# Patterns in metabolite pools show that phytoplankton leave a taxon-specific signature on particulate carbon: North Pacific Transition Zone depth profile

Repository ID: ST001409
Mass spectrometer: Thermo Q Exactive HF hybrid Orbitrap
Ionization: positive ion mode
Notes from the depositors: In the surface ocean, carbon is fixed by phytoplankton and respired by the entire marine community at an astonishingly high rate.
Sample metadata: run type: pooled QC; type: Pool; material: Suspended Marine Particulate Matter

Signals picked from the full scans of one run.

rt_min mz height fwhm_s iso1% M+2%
3.53 124.041 3.0e4 18 - -
3.59 136.062 8.3e4 23 - -
3.59 108.058 3.0e4 27 - -
3.62 116.071 9.8e4 29 - -
3.62 173.100 4.4e4 12 - -
3.65 252.109 1.4e5 24 - -
3.65 356.938 4.0e4 16 - -
3.65 166.117 3.4e4 64 - -
3.65 166.109 3.4e4 17 - -
3.65 354.051 3.1e4 14 - -
3.67 176.093 3.8e4 44 - -
3.67 398.994 3.2e4 5 - -
3.68 324.846 1.5e5 6 - -
3.68 120.081 3.1e4 14 - -
3.70 193.120 1.6e5 18 - -
3.70 170.100 1.3e5 9 - -
3.70 326.844 7.7e4 8 - -
3.70 97.084 5.5e4 6 - -
3.70 136.022 4.0e4 186 - -
3.70 458.883 3.5e4 7 - -
3.70 147.055 3.2e4 45 - -
3.71 168.066 3.6e4 4 - -
3.71 112.095 3.3e4 6 - -
3.73 125.079 9.6e4 6 - -
3.76 188.128 3.3e4 26 - -
3.76 206.129 3.0e4 56 - -
3.77 189.123 3.6e4 50 - -
3.79 140.054 4.2e4 33 - -
3.80 315.301 1.0e5 33 - -
3.82 164.101 3.9e4 18 - -
3.82 229.155 3.2e4 15 - -
3.85 97.065 3.3e4 103 - -
3.85 169.109 3.2e4 11 - -
3.87 93.045 9.3e4 37 - -
3.87 187.097 3.4e4 50 - -
3.88 181.127 1.0e5 14 - -
3.88 112.059 3.2e4 38 - -
3.93 199.181 3.7e4 84 - -
3.94 311.020 3.7e4 174 - -
3.94 354.051 3.5e4 36 - -
3.96 328.202 3.8e4 67 - -
3.96 210.113 3.6e4 29 - -
3.99 104.107 3.7e4 116 - -
4.00 279.019 3.6e4 96 - -
4.04 397.912 1.1e5 85 - -
4.04 172.091 4.5e4 8 - -
4.04 154.080 3.4e4 12 - -
4.05 399.912 1.0e5 63 - -
4.05 122.043 6.0e4 31 - -
4.05 95.044 3.4e4 21 - -
4.05 144.077 3.3e4 72 - -
4.07 251.985 3.4e4 95 - -
4.07 184.108 3.3e4 39 - -
4.08 145.097 3.4e4 92 - -
4.11 188.118 3.1e4 40 - -
4.13 317.997 3.1e4 30 - -
4.13 366.210 3.0e4 26 - -
4.16 106.053 3.2e4 49 - -
4.17 115.087 1.1e5 32 - -
4.19 149.060 3.2e4 17 - -
4.22 120.102 3.4e4 6 - -
4.23 270.279 3.0e4 17 - -
4.25 177.077 3.1e4 83 - -
4.27 140.107 3.3e4 34 - -
4.30 166.117 3.0e4 18 - -
4.30 125.043 3.0e4 16 - -
4.31 145.979 9.4e4 152 - -
4.31 373.963 4.5e4 173 - -
4.33 368.822 3.4e4 26 - -
4.33 160.915 3.0e4 16 - -
4.34 152.948 1.2e5 48 - -
4.34 383.153 7.5e4 27 - -
4.34 413.778 6.1e4 16 - -
4.34 154.947 4.9e4 42 - -
4.34 411.780 4.0e4 13 - -
4.34 310.830 3.1e4 13 - -
4.36 219.899 1.2e5 136 - -
4.36 257.165 7.7e4 296 - -
4.36 285.030 7.0e4 264 - -
4.36 416.987 4.3e4 90 - -
4.36 275.937 3.4e4 29 - -
4.37 192.888 1.6e5 117 - -
4.37 150.091 4.0e4 185 - -
4.37 276.090 3.9e4 10 - -
4.37 149.014 3.3e4 11 - -
4.37 115.095 3.2e4 16 - -
4.37 161.082 3.1e4 30 - -
4.37 533.800 3.0e4 6 - -
4.37 121.076 3.0e4 8 - -
4.39 367.952 3.5e4 16 - -
4.40 458.883 6.7e4 49 - -
4.40 328.842 5.5e4 34 - -
4.40 147.977 4.1e4 147 - -
4.40 283.165 3.5e4 71 - -
4.40 149.060 3.3e4 11 - -
4.40 166.109 3.3e4 39 - -
4.40 98.080 3.2e4 20 - -
4.40 223.896 3.0e4 13 - -
4.42 279.890 1.6e5 59 - -
4.42 277.890 1.3e5 60 - -
4.42 251.991 1.1e5 274 - -
4.42 234.912 5.8e4 32 - -
4.42 325.849 4.6e4 34 - -
4.42 95.044 3.2e4 8 - -
4.42 196.885 3.2e4 24 - -
4.42 155.107 3.0e4 13 - -
4.43 444.867 2.2e5 47 - -
4.43 270.134 1.2e5 31 - -
4.43 446.865 5.2e4 59 - -
4.43 236.910 4.9e4 51 - -
4.43 269.035 3.0e4 37 - -
4.45 194.887 1.3e5 132 - -
4.45 354.941 1.1e5 134 - -
4.45 456.885 7.4e4 105 - -
4.45 312.910 6.3e4 133 - -
4.45 261.160 4.3e4 63 - -
4.45 131.163 4.0e4 129 - -
4.45 204.124 3.9e4 116 - -
4.45 130.065 3.7e4 30 - -
4.45 165.077 3.5e4 120 - -
4.45 189.002 3.4e4 24 - -
4.45 203.129 3.4e4 10 - -
4.45 213.114 3.3e4 100 - -
4.46 222.149 4.7e4 360 - -
4.46 141.047 3.2e4 14 - -
4.46 156.113 3.1e4 17 - -
4.48 415.776 3.9e4 23 - -
4.48 186.222 3.3e4 49 - -
4.48 106.053 3.2e4 19 - -
4.49 221.898 1.1e5 141 - -
4.51 202.108 5.5e4 26 - -
4.52 273.089 2.1e5 25 16 -
4.56 314.908 4.0e4 12 - -
4.56 206.129 3.6e4 30 - -
4.56 249.185 3.4e4 50 - -
4.56 140.071 3.2e4 14 - -
4.57 127.033 9.5e4 35 - -
4.59 105.066 6.0e4 143 - -
4.59 133.076 3.4e4 48 - -
4.60 154.053 7.9e4 14 - -
4.60 339.921 5.4e4 80 - -
4.60 120.081 4.9e4 26 - -
4.60 479.192 4.6e4 20 - -
4.60 95.044 3.2e4 8 - -
4.60 176.093 3.1e4 19 - -
4.62 269.108 1.1e5 21 - -
4.62 155.118 4.1e4 187 - -
4.63 281.888 5.9e4 59 - -
4.63 106.066 3.5e4 113 - -
4.63 149.107 3.2e4 47 - -
4.63 161.071 3.2e4 16 - -
4.65 207.018 3.3e4 52 - -
4.65 98.097 3.2e4 28 - -
4.66 187.004 6.8e4 147 - -
4.66 152.071 3.9e4 130 - -
4.66 226.108 3.8e4 71 - -
4.66 299.161 3.2e4 45 - -
4.66 447.161 3.1e4 12 - -
4.66 64.065 3.1e4 9 - -
4.66 269.035 3.0e4 10 - -
4.68 232.155 4.3e4 41 - -
4.68 445.274 3.9e4 71 - -
4.68 187.097 3.4e4 28 - -
4.69 154.086 3.1e4 58 - -
4.69 165.139 3.0e4 61 - -
4.71 403.594 3.3e4 14 - -
4.71 194.104 3.0e4 11 - -
4.74 108.056 3.5e4 82 - -
4.83 353.353 3.3e4 50 - -
4.83 225.123 3.0e4 8 - -
4.85 328.202 3.4e4 25 - -
4.85 161.096 3.4e4 22 - -
4.85 296.918 3.3e4 14 - -
4.85 275.937 3.3e4 13 - -
4.86 137.059 7.2e4 15 - -
4.86 242.284 3.7e4 21 - -
4.88 332.186 4.7e4 204 - -
4.88 209.103 3.1e4 17 - -
4.89 183.113 3.3e4 11 - -
4.89 183.102 3.0e4 10 - -
4.89 399.395 3.0e4 9 - -
4.92 158.081 3.8e4 74 - -
4.92 121.076 3.1e4 12 - -
4.94 188.128 3.0e4 37 - -
4.94 421.233 3.0e4 25 - -
4.97 176.093 3.2e4 17 - -
4.98 73.077 4.7e4 190 - -
5.00 126.086 4.0e4 237 - -
5.01 185.165 1.1e5 28 - -
5.01 106.053 3.2e4 17 - -
5.01 447.161 3.1e4 13 - -
5.03 403.594 3.1e4 9 - -
5.04 210.113 3.5e4 82 - -
5.04 301.176 3.1e4 18 - -
5.06 166.109 3.4e4 21 - -
5.06 326.926 3.1e4 78 - -
5.07 114.067 1.4e5 21 - -
5.09 394.189 3.0e4 25 - -
5.11 336.326 4.3e4 261 - -
5.14 656.253 5.9e4 71 - -
